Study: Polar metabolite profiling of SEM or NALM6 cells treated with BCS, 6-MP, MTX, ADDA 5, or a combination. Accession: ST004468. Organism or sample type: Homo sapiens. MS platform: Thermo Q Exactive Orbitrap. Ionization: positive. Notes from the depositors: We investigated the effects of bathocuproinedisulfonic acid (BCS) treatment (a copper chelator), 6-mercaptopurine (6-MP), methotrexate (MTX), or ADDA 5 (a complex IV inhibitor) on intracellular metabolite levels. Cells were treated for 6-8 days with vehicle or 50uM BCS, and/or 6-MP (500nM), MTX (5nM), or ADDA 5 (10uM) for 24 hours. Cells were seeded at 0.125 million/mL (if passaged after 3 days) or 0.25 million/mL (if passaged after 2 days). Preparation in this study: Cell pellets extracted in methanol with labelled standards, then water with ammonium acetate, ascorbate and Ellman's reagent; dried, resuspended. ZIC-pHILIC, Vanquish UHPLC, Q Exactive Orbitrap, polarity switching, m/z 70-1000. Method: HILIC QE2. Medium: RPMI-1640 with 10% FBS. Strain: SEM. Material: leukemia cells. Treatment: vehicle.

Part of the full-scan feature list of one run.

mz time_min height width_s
250.092 8.21 3.6e6 18
225.048 8.21 2.1e6 10
247.092 8.21 2.0e6 15
214.071 8.21 1.3e6 15
178.071 8.23 6.6e6 10
235.092 8.23 3.4e6 10
121.040 8.23 1.9e6 6
123.055 8.23 1.4e6 13
269.039 8.23 1.3e6 12
247.057 8.28 4.6e6 12
122.071 8.28 1.3e6 7
101.071 8.31 4.8e6 7
116.071 8.31 2.7e6 6
73.076 8.31 2.2e6 9
110.071 8.31 1.8e6 7
102.066 8.31 1.6e6 12
117.066 8.31 1.3e6 7
192.050 8.33 4.3e7 16
217.082 8.33 7.6e6 7
323.012 8.33 5.4e6 10
319.005 8.33 3.3e6 12
275.087 8.33 2.2e6 16
293.097 8.33 2.0e6 16
236.076 8.33 1.6e6 9
124.087 8.36 1.3e8 15
99.079 8.36 1.6e6 19
81.045 8.36 1.4e6 7
98.071 8.38 2.4e7 7
74.096 8.43 1.3e6 13
104.071 8.43 1.3e6 37
85.076 8.45 1.8e7 7
128.118 8.45 1.7e6 15
202.035 8.48 8.4e6 13
257.076 8.50 4.8e6 16
319.077 8.50 1.3e6 10
219.097 8.55 1.1e7 12
165.087 8.55 7.2e6 12
230.027 8.55 6.1e6 12
232.043 8.55 4.8e6 12
304.066 8.55 3.6e6 10
148.060 8.55 3.5e6 10
238.092 8.55 2.5e6 12
263.087 8.55 2.5e6 12
208.045 8.55 2.4e6 12
294.081 8.55 2.3e6 12
147.029 8.55 2.3e6 10
214.032 8.55 2.2e6 12
166.071 8.55 2.1e6 12
162.076 8.55 1.9e6 9
322.076 8.55 1.8e6 12
276.071 8.55 1.7e6 12
220.081 8.55 1.5e6 12
150.076 8.55 1.4e6 13
208.082 8.55 1.3e6 12
174.040 8.60 5.3e6 12
194.066 8.60 2.8e6 9
201.087 8.60 2.8e6 13
190.035 8.60 2.2e6 12
713.066 8.60 2.0e6 6
711.068 8.60 1.8e6 6
715.063 8.60 1.7e6 6
212.095 8.63 9.6e6 13
338.050 8.63 1.5e6 9
203.066 8.70 3.9e7 9
120.066 8.70 2.4e7 7
125.076 8.70 1.2e7 9
102.055 8.70 6.7e6 9
86.060 8.70 4.6e6 16
74.060 8.70 2.7e6 10
107.065 8.70 2.4e6 13
78.067 8.70 2.0e6 10
233.077 8.73 1.2e7 13
185.056 8.73 1.1e7 13
215.066 8.73 4.6e6 9
167.045 8.73 4.1e6 7
225.048 8.73 2.4e6 7
132.066 8.75 1.0e8 15
133.069 8.75 6.2e6 15
118.079 8.75 2.3e6 6
441.162 8.78 2.5e7 10
258.110 8.85 1.5e8 12
184.073 8.85 1.5e6 13
165.088 8.87 1.4e7 16
156.077 8.87 8.1e6 16
118.086 8.87 4.2e6 15
118.079 8.87 2.9e6 10
90.055 8.87 1.7e6 13
94.062 8.90 3.5e6 10
104.107 8.92 5.3e6 10
85.076 8.92 4.5e6 7
323.094 8.95 1.9e6 13
367.038 8.95 1.4e6 10
247.092 8.95 1.3e6 12
155.045 8.95 1.3e6 15
170.058 9.02 7.3e6 12
345.056 9.02 3.4e6 18
348.070 9.02 2.2e6 13
124.087 9.07 4.9e7 7
98.071 9.07 1.4e7 13
83.060 9.07 1.4e6 12
